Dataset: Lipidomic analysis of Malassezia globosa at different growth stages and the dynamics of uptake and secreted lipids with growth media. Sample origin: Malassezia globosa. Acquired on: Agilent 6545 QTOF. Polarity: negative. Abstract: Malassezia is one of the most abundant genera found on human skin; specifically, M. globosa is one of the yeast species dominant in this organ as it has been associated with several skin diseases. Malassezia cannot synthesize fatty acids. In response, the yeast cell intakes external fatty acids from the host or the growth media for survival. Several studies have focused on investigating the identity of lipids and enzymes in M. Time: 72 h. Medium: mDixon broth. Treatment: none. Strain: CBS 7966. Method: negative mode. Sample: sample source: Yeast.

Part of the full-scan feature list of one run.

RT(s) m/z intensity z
439 381.248 1.6e3 -
439 429.267 1.6e3 -
439 444.249 1.6e3 -
439 432.260 1.5e3 -
439 425.260 1.5e3 -
439 369.245 1.4e3 -
439 143.901 1.4e3 -
439 653.487 1.4e3 1
439 360.242 1.3e3 -
439 421.279 1.3e3 -
439 533.458 1.3e3 1
439 473.285 1.2e3 -
439 422.231 1.1e3 -
439 862.719 1.1e3 1
439 792.716 1.1e3 -
439 1226.943 9.9e2 -
439 342.251 9.6e2 -
440 430.250 2.0e3 -
440 353.202 2.0e3 -
440 361.239 1.9e3 -
440 1198.931 1.9e3 1
440 693.476 1.9e3 1
440 321.211 1.8e3 -
440 664.466 1.8e3 -
440 146.012 1.7e3 -
440 190.019 1.7e3 -
440 372.246 1.7e3 -
440 340.235 1.6e3 -
440 433.259 1.4e3 -
440 837.722 1.4e3 1
440 1227.943 1.4e3 1
440 465.306 1.3e3 -
440 441.253 1.2e3 -
440 217.035 1.1e3 -
440 835.707 1.0e3 -
440 435.294 1.0e3 -
440 189.022 9.9e2 -
440 384.250 9.9e2 -
440 697.548 8.9e2 -
440 130.000 1.9e3 -
440 191.016 1.7e3 -
440 410.283 1.7e3 -
440 473.311 1.5e3 -
440 174.025 1.2e3 -
440 186.957 1.1e3 -
440 681.532 1.1e3 -
440 692.477 1.0e3 -
440 386.262 9.6e2 -
440 370.248 9.4e2 -
440 445.244 9.4e2 -
440 1197.933 9.4e2 -
440 595.482 9.0e2 -
440 443.302 1.8e3 -
440 463.327 1.4e3 -
440 499.308 1.4e3 -
440 471.383 1.3e3 -
441 449.310 1.5e3 -
441 452.332 1.5e3 -
441 175.021 1.4e3 -
441 456.304 1.1e3 -
441 370.298 9.1e2 -
441 256.268 1.7e3 -
441 299.027 1.1e3 -
441 565.380 9.2e2 -
441 253.218 8.8e2 -
441 725.642 9.3e2 -
442 410.328 9.4e2 -
442 109.041 1.2e3 -
442 121.040 1.1e3 -
442 416.327 9.5e2 -
442 224.030 8.8e2 -
443 165.041 1.9e3 -
444 235.024 9.9e2 -
445 132.012 1.5e3 -
445 531.317 9.9e2 -
445 174.024 1.5e3 -
445 170.833 1.8e3 -
446 231.011 9.0e2 -
446 232.012 1.5e3 -
446 249.022 1.3e3 -
446 186.007 1.1e3 -
446 175.021 1.9e3 -
446 246.027 1.2e3 -
447 488.313 1.7e3 1
447 247.025 1.4e3 -
447 201.023 2.0e3 -
447 233.009 1.9e3 -
447 187.003 1.5e3 -
447 173.011 1.2e3 -
448 113.003 1.2e3 -
448 112.007 1.1e3 -
448 177.017 9.8e2 -
448 129.021 1.6e3 -
448 403.308 8.7e2 -
448 232.013 1.8e3 -
448 248.025 1.8e3 -
448 221.024 9.4e2 -
450 689.539 1.4e3 -
451 485.274 2.0e3 1
451 314.080 1.6e3 -
451 418.325 1.3e3 -
451 415.324 8.7e2 -
452 395.263 1.2e3 -
452 337.206 1.8e3 -
452 297.154 1.5e3 -
452 416.326 1.3e3 -
452 469.262 1.3e3 -
452 725.645 1.2e3 -
452 463.327 1.1e3 -
452 412.257 1.0e3 -
452 481.334 9.8e2 -
452 499.309 9.2e2 -
452 413.254 1.4e3 -
452 410.329 1.3e3 -
452 299.027 1.2e3 -
452 313.219 9.8e2 -
452 655.161 9.8e2 -
453 409.279 1.9e3 1
453 451.293 1.7e3 1
453 265.149 1.6e3 -
453 421.228 1.3e3 -
453 349.237 1.3e3 1
453 315.078 1.3e3 -
453 443.265 1.1e3 -
453 309.175 1.1e3 -
453 489.279 1.0e3 1
453 677.518 9.3e2 -
453 223.029 1.9e3 -
453 415.270 1.1e3 -
453 439.273 1.0e3 -
453 149.010 9.7e2 -
453 457.300 1.4e3 -
453 635.151 1.3e3 1
453 297.048 1.2e3 -
453 381.233 9.9e2 -
454 143.901 1.3e3 -
455 457.263 1.1e3 1
455 247.028 1.1e3 -
455 456.265 9.2e2 -
455 468.265 9.1e2 -
456 193.012 9.0e2 -
456 516.326 1.1e3 -
456 159.023 1.0e3 -
456 751.162 1.2e3 1
457 723.150 1.9e3 1
457 750.167 9.0e2 -
457 767.157 8.8e2 -
457 722.152 1.1e3 -
457 156.014 9.8e2 -
457 262.039 9.3e2 -
457 177.017 9.2e2 -
457 220.028 1.4e3 -
458 146.012 1.4e3 -
458 176.020 1.4e3 -
458 314.080 9.0e2 -
460 246.027 1.6e3 -
460 128.999 1.0e3 -
461 136.862 1.7e3 -
461 119.025 1.1e3 -
461 177.003 9.2e2 -
462 116.929 9.3e2 -
462 530.321 9.0e2 -
462 105.017 1.8e3 -
462 156.014 1.3e3 -
462 220.028 1.3e3 -
463 441.265 1.2e3 -
463 339.328 1.1e3 -
464 168.836 1.7e3 -
465 175.021 1.5e3 -
466 689.538 1.8e3 1
468 217.035 1.3e3 -
468 235.023 1.0e3 -
468 231.012 1.0e3 -
468 148.007 9.3e2 -
468 206.014 1.0e3 -
469 246.026 1.5e3 -
469 207.010 1.2e3 -
470 269.250 1.1e3 -
470 112.007 1.8e3 -
471 129.000 8.9e2 -
471 245.029 1.2e3 -
472 747.618 1.2e3 -
473 125.900 1.6e3 -
473 104.997 1.5e3 -
473 176.005 1.2e3 -
474 725.643 1.9e3 1
475 246.026 1.8e3 -
475 762.603 1.1e3 -
476 235.023 1.0e3 -
477 115.921 1.6e3 -
477 813.600 9.0e2 -
478 233.030 1.3e3 -
478 206.015 1.4e3 -
478 262.039 8.7e2 -
478 429.267 1.1e3 -
479 457.263 1.4e3 -
480 104.021 1.0e3 -
480 221.024 9.6e2 -
481 201.023 2.0e3 -
481 107.025 1.2e3 -
